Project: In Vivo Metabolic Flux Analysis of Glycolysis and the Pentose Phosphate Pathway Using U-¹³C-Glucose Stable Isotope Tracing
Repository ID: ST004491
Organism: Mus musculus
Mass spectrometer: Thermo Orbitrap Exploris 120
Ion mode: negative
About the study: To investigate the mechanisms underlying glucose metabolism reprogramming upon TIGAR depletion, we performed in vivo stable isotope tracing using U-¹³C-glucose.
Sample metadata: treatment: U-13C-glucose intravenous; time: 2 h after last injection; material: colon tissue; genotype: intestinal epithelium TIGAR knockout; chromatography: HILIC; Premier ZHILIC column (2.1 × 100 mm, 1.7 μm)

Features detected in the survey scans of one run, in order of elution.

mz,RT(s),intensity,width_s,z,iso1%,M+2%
261.987,319,1.1e6,2,1,23,62
215.961,319,1.1e6,2,-,-,-
314.019,319,9.1e5,5,-,-,-
98.939,319,8.4e5,2,-,-,-
315.081,319,7.3e5,2,-,-,-
363.038,319,6.9e5,2,-,-,-
382.870,319,6.5e5,2,-,-,-
188.963,319,6.1e5,3,-,-,-
147.043,319,5.7e5,1,-,-,-
281.984,319,5.2e5,1,-,-,-
244.974,319,4.5e5,2,-,-,-
165.041,319,4.1e5,2,-,-,-
168.028,319,3.9e5,3,-,-,-
446.142,319,3.7e5,2,-,-,-
371.999,319,3.6e5,1,-,-,-
316.084,319,3.1e5,2,-,-,-
293.179,319,3.0e5,2,-,-,-
163.966,319,2.9e5,2,-,-,-
137.965,319,2.5e5,1,-,-,-
139.981,319,1.9e6,2,1,16,-
87.009,319,1.7e6,4,-,-,-
580.122,319,1.2e6,3,1,27,-
131.045,319,7.1e5,2,-,-,-
166.960,319,6.8e5,2,-,-,-
442.073,319,6.5e5,2,-,-,-
246.971,319,6.5e5,2,-,-,-
98.025,319,6.1e5,2,-,-,-
265.148,319,5.9e5,5,-,-,-
112.012,319,5.5e5,4,-,-,-
86.954,319,4.8e5,2,-,-,-
426.987,319,4.5e5,2,-,-,-
290.034,319,4.5e5,4,-,-,-
228.961,319,3.5e5,2,-,-,-
407.013,319,3.1e5,2,-,-,-
135.030,319,3.1e5,4,-,-,-
209.950,319,2.8e5,2,-,-,-
99.009,319,2.8e5,4,-,-,-
578.124,319,2.4e5,3,-,-,-
287.994,320,7.8e5,3,-,-,-
476.011,320,7.2e5,2,-,-,-
279.058,320,6.3e5,2,-,-,-
96.970,320,2.7e5,3,-,-,-
93.241,320,2.6e5,1,-,-,-
98.949,320,2.5e5,3,-,-,-
272.733,320,2.5e5,2,-,-,-
133.034,320,2.0e6,1,-,-,-
201.071,320,1.9e6,3,-,-,-
477.009,320,1.4e6,2,1,28,-
936.147,320,4.5e5,2,-,-,-
541.118,320,3.9e5,3,-,-,-
750.056,320,3.4e5,2,-,-,-
115.004,320,1.3e6,2,-,-,-
569.065,320,1.3e6,2,-,-,-
336.001,320,9.5e5,3,-,-,-
241.012,320,6.9e5,2,-,-,-
134.037,320,6.3e5,2,-,-,-
335.003,320,6.2e5,3,-,-,-
620.101,320,5.1e5,2,-,-,-
751.055,320,4.9e5,2,-,-,-
273.343,320,2.5e5,2,-,-,-
197.895,320,2.5e6,2,-,-,-
878.046,320,1.0e6,2,-,-,-
75.009,320,8.7e5,4,-,-,-
843.110,320,6.9e5,2,-,-,-
585.039,320,6.8e5,3,-,-,-
193.026,320,6.3e5,2,-,-,-
93.241,320,4.7e5,2,-,-,-
116.007,320,2.8e5,5,-,-,-
336.999,320,2.6e5,2,-,-,-
134.018,320,2.5e5,4,-,-,-
472.888,321,3.7e5,2,-,-,-
378.984,321,3.4e5,3,-,-,-
606.742,321,3.2e5,3,-,-,-
474.964,321,3.0e5,2,-,-,-
341.999,321,2.9e5,3,-,-,-
90.047,321,2.7e5,2,-,-,-
336.942,321,8.0e5,3,-,-,-
89.044,321,7.4e5,4,-,-,-
737.039,321,5.9e5,1,1,46,-
461.995,321,5.3e5,2,-,-,-
450.941,321,4.9e5,3,-,-,-
114.020,321,4.7e5,3,-,-,-
462.993,321,1.2e6,2,-,-,-
310.836,321,8.2e5,3,1,24,-
159.939,321,6.2e5,4,-,-,-
307.115,321,5.2e5,2,-,-,-
428.058,321,4.9e5,2,-,-,-
322.983,321,4.6e5,3,1,32,-
193.908,321,4.4e5,3,-,-,-
736.041,321,3.5e5,2,-,-,-
596.032,321,2.9e5,1,-,-,-
337.004,321,2.8e5,3,-,-,-
156.945,321,2.7e5,2,-,-,-
184.955,321,2.4e5,2,-,-,-
247.971,322,2.5e6,5,1,23,34
168.989,322,6.3e5,14,-,-,-
135.040,322,2.9e5,3,-,-,-
321.985,322,1.3e6,3,1,35,22
320.987,322,9.1e5,3,-,-,-
84.939,322,9.0e5,5,-,-,-
